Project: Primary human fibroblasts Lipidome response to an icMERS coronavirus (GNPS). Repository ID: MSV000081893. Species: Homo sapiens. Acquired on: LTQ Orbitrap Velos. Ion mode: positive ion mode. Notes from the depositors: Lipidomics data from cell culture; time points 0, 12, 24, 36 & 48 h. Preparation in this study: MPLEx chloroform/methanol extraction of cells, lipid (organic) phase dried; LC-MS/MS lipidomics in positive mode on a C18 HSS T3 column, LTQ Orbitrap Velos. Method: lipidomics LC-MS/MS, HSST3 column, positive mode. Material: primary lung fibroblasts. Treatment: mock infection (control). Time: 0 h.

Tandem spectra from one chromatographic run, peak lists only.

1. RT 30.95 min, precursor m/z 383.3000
239.129: 2.1
271.182: 1.7
281.136: 1.9
295.192: 3.6
323.216: 23.4
324.300: 5.0
327.312: 2.8
340.336: 2.2
341.399: 2.2
354.386: 100.0
355.392: 81.7
356.018: 2.3
364.333: 3.4
365.232: 13.9

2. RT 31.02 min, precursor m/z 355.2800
95.085: 3.5
97.101: 3.6
109.101: 3.8
149.059: 6.3
177.091: 7.0
233.153: 63.6
285.009: 24.9
296.330: 20.3
299.163: 100.0
312.325: 10.2
313.329: 6.3
324.325: 4.6
336.329: 4.0
337.327: 5.3

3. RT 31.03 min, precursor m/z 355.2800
113.051: 17.4
130.995: 43.4
233.149: 17.2
243.104: 100.0
267.072: 10.4
295.228: 10.6
296.311: 16.7
299.174: 50.0
310.351: 9.0
313.364: 8.0
319.386: 4.2
337.326: 44.5
338.293: 7.7
355.275: 14.1

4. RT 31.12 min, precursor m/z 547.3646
397.326: 6.1
427.429: 5.7
428.341: 7.0
471.449: 5.9
487.279: 16.7
488.335: 5.4
489.501: 19.7
511.555: 9.7
512.409: 5.4
515.554: 20.6
528.604: 20.4
529.491: 100.0
530.405: 39.0
538.254: 6.4

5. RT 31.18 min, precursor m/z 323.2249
97.136: 8.1
123.101: 10.5
137.142: 9.1
151.132: 7.5
169.088: 8.3
182.218: 7.4
223.197: 14.2
225.231: 7.2
235.235: 8.3
263.240: 8.7
277.274: 12.3
287.304: 9.3
304.283: 13.4
305.283: 100.0

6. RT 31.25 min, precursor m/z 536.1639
147.065: 3.3
149.045: 51.2
167.055: 14.5
221.084: 10.3
223.063: 9.7
225.042: 3.7
239.094: 6.2
281.051: 64.0
299.061: 100.0
326.965: 5.8
341.017: 9.9
344.976: 21.4
359.028: 16.8
415.036: 46.3

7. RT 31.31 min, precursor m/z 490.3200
135.078: 1.5
223.975: 1.6
233.152: 2.5
234.156: 3.9
252.166: 5.4
253.169: 1.9
321.125: 6.4
322.127: 9.7
377.186: 40.7
378.190: 100.0
433.249: 8.7
434.252: 55.4
488.222: 1.6
490.314: 11.8

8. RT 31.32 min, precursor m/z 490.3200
377.218: 3.7
378.240: 8.4
433.295: 22.8
434.289: 100.0
435.179: 2.4
471.481: 1.6
472.513: 6.1
473.375: 27.4

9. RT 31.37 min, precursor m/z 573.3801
270.323: 10.2
287.350: 16.8
425.427: 8.0
461.417: 9.0
499.457: 10.1
513.442: 15.8
515.421: 38.4
517.424: 12.1
529.518: 10.3
537.469: 22.4
554.488: 37.4
555.477: 100.0
556.380: 29.4
564.939: 9.9

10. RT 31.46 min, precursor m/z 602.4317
415.345: 7.3
472.415: 9.3
489.459: 7.4
490.504: 9.4
514.416: 8.6
515.412: 100.0
530.666: 7.8
546.445: 17.5
557.833: 10.4
570.579: 9.0
583.577: 17.5
584.531: 58.2
585.492: 73.7
593.766: 12.7

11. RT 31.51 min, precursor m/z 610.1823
149.044: 21.8
167.055: 5.4
221.084: 29.8
225.042: 3.5
239.094: 18.2
266.998: 5.0
281.050: 14.5
285.009: 39.2
299.061: 25.4
344.975: 6.1
355.069: 100.0
400.983: 13.3
415.035: 9.8
418.994: 8.5

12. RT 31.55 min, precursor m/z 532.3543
415.469: 9.2
420.403: 14.4
447.345: 8.9
472.473: 25.8
473.490: 10.3
474.454: 19.5
475.348: 27.6
476.368: 65.4
496.469: 21.8
497.383: 20.0
500.489: 7.8
513.665: 14.1
514.575: 100.0
515.427: 90.9

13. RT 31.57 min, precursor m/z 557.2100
183.129: 12.6
340.010: 10.5
366.415: 1.1
371.268: 3.7
439.251: 1.1
496.731: 1.2
497.461: 2.4
499.542: 3.0
501.456: 1.9
537.771: 1.8
538.690: 8.4
540.055: 100.0
540.811: 2.9
548.886: 1.6

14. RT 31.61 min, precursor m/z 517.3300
227.200: 13.1
310.281: 1.6
347.140: 3.7
348.143: 12.7
349.146: 13.4
403.202: 9.3
404.206: 58.9
405.208: 100.0
443.261: 1.6
460.268: 14.6
461.271: 58.8
517.333: 10.2

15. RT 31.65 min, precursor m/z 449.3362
123.118: 4.9
337.336: 4.6
375.350: 7.1
376.407: 4.0
389.464: 14.6
391.484: 27.3
392.451: 5.7
393.336: 8.9
403.462: 4.8
413.381: 10.9
417.444: 6.1
431.376: 100.0
432.318: 11.6
433.293: 3.8

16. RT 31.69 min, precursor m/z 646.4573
270.264: 8.4
328.365: 7.7
534.538: 18.5
561.260: 10.1
570.498: 8.0
586.564: 19.5
588.611: 25.9
589.681: 8.0
593.683: 9.4
601.496: 7.3
602.510: 10.8
628.671: 100.0
629.660: 53.1
637.417: 8.2

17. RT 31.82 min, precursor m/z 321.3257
109.143: 10.8
123.113: 9.7
139.118: 4.8
177.137: 7.2
195.157: 8.9
209.228: 5.6
219.243: 8.4
237.253: 8.2
265.146: 16.8
279.293: 5.0
285.356: 6.0
302.281: 4.8
303.286: 100.0
304.225: 5.0

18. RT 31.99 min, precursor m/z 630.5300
363.291: 2.7
364.339: 2.1
389.404: 1.3
475.494: 7.9
476.448: 13.7
477.513: 1.2
501.554: 1.2
502.509: 1.1
518.462: 100.0
519.474: 23.1
558.559: 2.1
612.563: 3.1
613.506: 1.7
615.590: 2.2

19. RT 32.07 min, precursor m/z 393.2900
71.086: 17.5
113.077: 31.1
114.080: 18.8
149.015: 83.0
149.996: 61.9
151.020: 46.5
168.035: 17.3
263.099: 16.2
279.151: 17.9
280.154: 70.8
281.154: 100.0
335.323: 64.0
375.368: 95.1
376.306: 16.4

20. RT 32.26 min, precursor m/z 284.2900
83.112: 5.2
158.054: 9.6
163.108: 4.9
186.053: 5.5
196.085: 5.9
223.011: 9.0
224.253: 62.5
226.163: 6.9
228.242: 5.5
229.238: 6.2
248.307: 29.8
249.176: 12.1
266.246: 100.0
267.230: 66.7

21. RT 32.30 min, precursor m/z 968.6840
227.145: 100.0
227.767: 5.7
271.163: 2.4
359.334: 3.0
487.352: 4.0
531.487: 3.8
575.430: 1.1
594.228: 11.8
612.234: 1.6
725.566: 2.2
769.671: 1.1
951.598: 14.6

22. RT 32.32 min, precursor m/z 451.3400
151.100: 3.1
169.172: 3.8
329.378: 4.4
335.258: 3.3
377.254: 3.6
391.316: 11.8
392.358: 13.7
393.417: 7.7
395.364: 4.2
405.477: 7.5
415.437: 17.3
419.498: 9.9
433.378: 100.0
434.354: 11.9

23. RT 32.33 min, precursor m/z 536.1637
104.107: 9.8
149.044: 50.1
167.055: 12.9
221.084: 9.8
223.063: 9.6
239.094: 6.8
240.099: 4.4
281.050: 61.9
299.061: 100.0
326.965: 5.3
341.017: 8.8
344.975: 19.0
359.027: 16.4
415.035: 44.4

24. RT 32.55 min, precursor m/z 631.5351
364.350: 3.0
365.310: 3.6
476.524: 5.7
477.448: 20.7
478.451: 2.2
503.464: 2.8
519.478: 38.9
520.436: 100.0
521.302: 3.0
574.500: 2.4
576.540: 1.9
614.585: 6.7
615.518: 3.6
617.550: 2.1

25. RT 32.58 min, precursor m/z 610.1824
149.044: 16.4
167.055: 4.3
221.084: 25.5
239.094: 15.4
266.998: 3.4
281.050: 12.9
285.009: 28.2
299.061: 21.3
344.975: 4.7
355.069: 100.0
400.984: 11.5
415.035: 10.5
418.994: 7.2
489.054: 2.5

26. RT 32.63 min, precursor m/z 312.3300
311.315: 15.8
312.118: 0.6
312.152: 0.5
312.170: 0.6
312.186: 0.5
312.202: 0.6
312.219: 0.7
312.236: 0.7
312.253: 1.1
312.325: 100.0
312.361: 34.2

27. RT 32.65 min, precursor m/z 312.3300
125.156: 8.8
214.236: 19.3
228.291: 18.4
240.280: 16.9
241.292: 18.7
242.232: 16.3
255.241: 10.4
256.287: 17.3
266.301: 21.4
270.314: 23.4
276.144: 12.1
284.317: 12.0
294.173: 100.0
295.246: 40.2

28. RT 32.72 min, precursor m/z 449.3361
123.067: 7.3
151.171: 4.1
375.441: 5.2
376.345: 4.6
389.473: 19.8
391.474: 9.3
393.327: 4.0
403.459: 4.7
407.408: 3.5
413.505: 4.7
421.458: 4.5
431.393: 100.0
432.429: 6.2
433.191: 4.7

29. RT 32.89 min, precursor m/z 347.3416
135.151: 19.5
149.120: 13.0
151.108: 11.5
175.161: 16.1
177.207: 9.8
203.155: 9.3
217.165: 9.8
221.157: 9.2
233.194: 7.7
245.114: 29.0
273.328: 8.2
291.189: 22.0
329.401: 100.0
330.249: 16.7

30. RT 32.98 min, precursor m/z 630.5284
363.350: 2.7
364.363: 1.4
475.508: 9.1
476.506: 11.5
501.528: 1.5
518.496: 100.0
519.338: 4.8
558.584: 1.8
615.595: 2.2

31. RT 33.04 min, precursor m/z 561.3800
352.372: 7.7
431.272: 5.8
487.370: 14.4
501.436: 47.8
502.454: 11.7
503.470: 42.5
505.496: 8.7
515.562: 8.6
517.362: 7.4
525.489: 15.4
542.490: 18.2
543.509: 100.0
544.436: 35.0
552.707: 6.6

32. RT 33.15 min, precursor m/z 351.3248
95.085: 54.6
97.101: 36.3
109.101: 70.0
111.117: 29.3
113.060: 41.7
123.117: 72.1
137.132: 93.5
141.091: 50.7
151.148: 39.6
165.127: 38.0
179.143: 30.9
183.137: 100.0
333.314: 57.6
351.321: 77.3

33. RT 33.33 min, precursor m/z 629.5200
363.327: 3.7
364.349: 5.2
431.385: 24.3
461.352: 6.0
475.438: 17.4
476.448: 15.3
487.486: 7.3
501.485: 3.0
517.467: 100.0
518.433: 65.0
543.486: 18.1
599.567: 2.9
611.504: 5.1
615.624: 3.7

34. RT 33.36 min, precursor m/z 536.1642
147.065: 3.3
149.044: 52.5
167.055: 15.3
221.084: 11.2
223.063: 10.1
225.042: 4.0
239.094: 7.0
281.050: 64.1
299.061: 100.0
326.965: 5.5
341.017: 7.8
344.976: 19.4
359.027: 15.1
415.035: 43.8

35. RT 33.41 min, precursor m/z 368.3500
111.130: 1.0
129.158: 1.1
240.284: 3.2
298.341: 30.6
309.311: 1.2
310.342: 13.2
312.356: 1.9
326.346: 4.4
332.367: 1.8
336.363: 7.6
340.380: 46.9
341.247: 1.7
350.376: 100.0
351.256: 7.0

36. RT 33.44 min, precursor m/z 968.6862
111.044: 2.6
171.137: 14.7
199.168: 2.9
227.200: 100.0
255.231: 2.6
283.262: 15.6

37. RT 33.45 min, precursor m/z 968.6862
227.149: 100.0
228.158: 2.4
255.289: 3.4
283.222: 29.1
359.288: 1.7
531.516: 2.0
601.508: 1.7
769.425: 2.4
786.649: 1.9
843.646: 1.7
899.813: 3.2
933.666: 3.5
950.624: 3.2
951.713: 16.2

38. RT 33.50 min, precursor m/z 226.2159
86.098: 32.2
127.033: 2.9
128.110: 2.3
141.168: 11.1
142.037: 3.3
155.140: 4.5
166.099: 47.9
167.183: 100.0
168.173: 12.4
180.161: 5.8
184.146: 4.4
190.154: 2.8
208.167: 42.2
209.205: 18.1

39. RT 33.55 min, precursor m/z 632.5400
364.291: 2.6
475.558: 2.0
476.461: 7.5
477.440: 15.9
478.451: 8.2
503.532: 2.4
518.430: 7.4
519.488: 60.4
520.462: 100.0
521.337: 2.8
560.639: 2.0
614.602: 3.2
615.598: 1.8
617.670: 3.5

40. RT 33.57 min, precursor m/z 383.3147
95.082: 17.7
97.097: 25.2
109.035: 15.5
111.082: 15.5
123.046: 14.8
137.052: 16.9
249.301: 16.4
267.212: 100.0
285.279: 13.6
323.300: 22.3
354.394: 25.3
355.416: 22.4
364.374: 22.0
365.321: 69.8

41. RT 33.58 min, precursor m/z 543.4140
102.090: 6.2
123.117: 41.7
124.120: 22.2
281.129: 7.0
283.263: 7.1
284.267: 9.3
340.320: 32.6
341.323: 88.9
342.326: 100.0
343.329: 65.2
431.232: 23.5
431.336: 14.1
487.296: 33.7
500.316: 6.1

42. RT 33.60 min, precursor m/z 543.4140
302.344: 6.9
340.299: 39.9
341.302: 86.7
342.322: 100.0
343.330: 37.1
431.395: 17.6
483.470: 27.9
485.375: 18.5
487.305: 56.5
500.503: 14.6
507.379: 7.8
508.460: 12.1
525.387: 85.2
526.266: 34.8

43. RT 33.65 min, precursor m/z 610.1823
149.044: 16.0
167.055: 4.3
221.084: 25.9
225.042: 2.5
239.094: 15.3
266.998: 3.3
281.050: 12.9
285.009: 26.4
299.061: 20.6
344.975: 4.3
355.069: 100.0
400.984: 10.7
415.035: 9.4
418.994: 7.0

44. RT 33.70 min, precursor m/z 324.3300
74.102: 3.8
111.133: 4.1
128.129: 2.9
198.251: 6.0
205.210: 2.8
212.239: 4.7
239.301: 3.5
240.263: 11.6
282.347: 24.3
289.324: 52.4
289.995: 4.8
306.302: 11.0
307.358: 100.0
308.085: 3.3

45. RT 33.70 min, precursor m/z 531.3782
109.100: 4.9
123.080: 4.3
123.116: 7.0
227.082: 6.6
264.914: 6.3
269.093: 4.0
321.124: 5.5
325.159: 4.3
363.135: 12.0
377.187: 100.0
419.196: 93.8
433.249: 59.9
475.258: 38.2
489.308: 6.4

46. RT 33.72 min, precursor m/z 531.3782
341.146: 1.8
385.387: 1.5
419.221: 8.4
433.329: 1.9
443.428: 2.1
471.244: 2.9
473.496: 3.3
475.309: 100.0
485.357: 2.1
489.400: 5.7
495.448: 3.2
496.262: 1.9
513.438: 25.7
514.415: 5.8

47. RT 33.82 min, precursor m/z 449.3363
123.100: 4.4
151.106: 4.3
193.184: 3.2
349.425: 3.1
375.420: 3.7
389.340: 19.2
391.335: 10.5
403.451: 5.5
413.454: 10.1
417.446: 4.2
430.693: 5.8
431.456: 100.0
432.211: 11.4
433.287: 3.2

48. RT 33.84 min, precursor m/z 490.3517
151.081: 9.9
329.157: 14.1
347.193: 1.4
371.342: 1.4
378.312: 4.0
427.430: 1.5
431.472: 2.6
432.464: 3.1
434.403: 1.5
454.468: 4.2
455.341: 20.3
471.533: 3.9
473.356: 100.0
474.255: 2.3

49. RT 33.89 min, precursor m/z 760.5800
184.042: 100.0
281.031: 12.6
282.031: 7.8
283.050: 7.7
429.008: 5.3
431.083: 8.9
503.305: 7.4
504.246: 7.9
505.163: 19.2
575.661: 10.2
700.546: 2.7
741.921: 2.9
742.775: 10.9
743.665: 11.7

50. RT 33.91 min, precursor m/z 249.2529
118.097: 29.2
132.110: 100.0
137.106: 1.2
189.234: 1.4
193.198: 1.5
207.231: 2.0
231.142: 10.0
232.159: 1.3

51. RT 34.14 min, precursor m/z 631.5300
364.283: 3.6
432.463: 3.2
433.486: 3.9
475.509: 2.8
476.469: 10.8
477.466: 9.9
489.449: 1.8
502.537: 2.0
518.483: 33.9
519.460: 100.0
520.343: 3.6
545.570: 5.5
613.493: 4.2
616.655: 3.0

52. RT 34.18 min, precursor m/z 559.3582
446.415: 5.5
447.367: 10.9
474.303: 5.0
483.467: 5.2
485.410: 5.5
499.403: 11.3
500.805: 4.6
501.540: 11.3
502.415: 29.4
503.344: 100.0
524.475: 9.8
540.604: 12.1
541.463: 42.5
542.436: 21.3

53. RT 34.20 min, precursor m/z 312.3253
57.081: 4.0
97.104: 8.2
109.083: 7.0
186.233: 4.5
238.743: 9.6
248.286: 5.5
251.188: 5.5
252.173: 8.8
255.263: 6.2
256.090: 9.9
270.229: 11.9
280.295: 16.3
294.286: 100.0
295.256: 17.6

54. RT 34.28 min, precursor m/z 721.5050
184.073: 100.0
185.075: 5.9
194.223: 1.8
216.794: 2.0
255.231: 3.3
309.272: 2.6
359.424: 2.0
408.201: 2.0
437.203: 4.3
451.216: 1.9
549.730: 1.9

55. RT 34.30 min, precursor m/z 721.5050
183.997: 48.9
437.334: 17.0
533.524: 20.3
549.388: 15.3
571.538: 18.5
591.480: 15.6
605.568: 24.1
606.637: 36.6
623.637: 16.1
661.365: 44.3
663.624: 43.6
689.605: 23.4
703.405: 100.0
704.448: 55.6

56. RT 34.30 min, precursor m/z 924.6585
109.101: 1.1
111.044: 2.3
171.137: 14.1
199.169: 1.6
227.200: 100.0
255.231: 1.8
283.262: 15.1

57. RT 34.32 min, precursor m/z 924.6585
199.212: 1.1
227.160: 100.0
227.999: 2.6
255.298: 1.8
271.141: 1.8
283.277: 25.1
359.314: 1.7
487.578: 1.1
825.075: 1.1
837.401: 1.2
839.647: 1.7
861.891: 1.3
906.871: 3.0
907.855: 12.6

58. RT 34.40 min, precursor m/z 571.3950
371.220: 17.2
372.332: 14.5
421.377: 7.1
439.402: 7.5
511.302: 32.3
512.754: 14.9
513.412: 16.4
514.462: 10.0
515.469: 18.8
552.557: 21.1
553.502: 100.0
554.412: 55.7
562.974: 22.5
563.626: 11.3

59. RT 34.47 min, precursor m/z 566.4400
369.422: 41.5
455.443: 9.2
471.139: 10.1
505.759: 10.5
506.594: 17.5
508.452: 13.2
511.402: 11.1
521.675: 10.2
530.508: 8.5
531.539: 17.8
534.512: 8.6
547.825: 17.7
548.598: 100.0
549.523: 70.8

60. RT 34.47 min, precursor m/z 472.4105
113.059: 11.1
134.160: 10.9
149.059: 12.2
204.101: 100.0
212.079: 12.1
213.085: 9.9
230.117: 20.9
309.283: 11.0
412.410: 10.7
434.281: 13.8
436.283: 14.8
454.368: 18.9
455.166: 19.8
457.171: 55.4
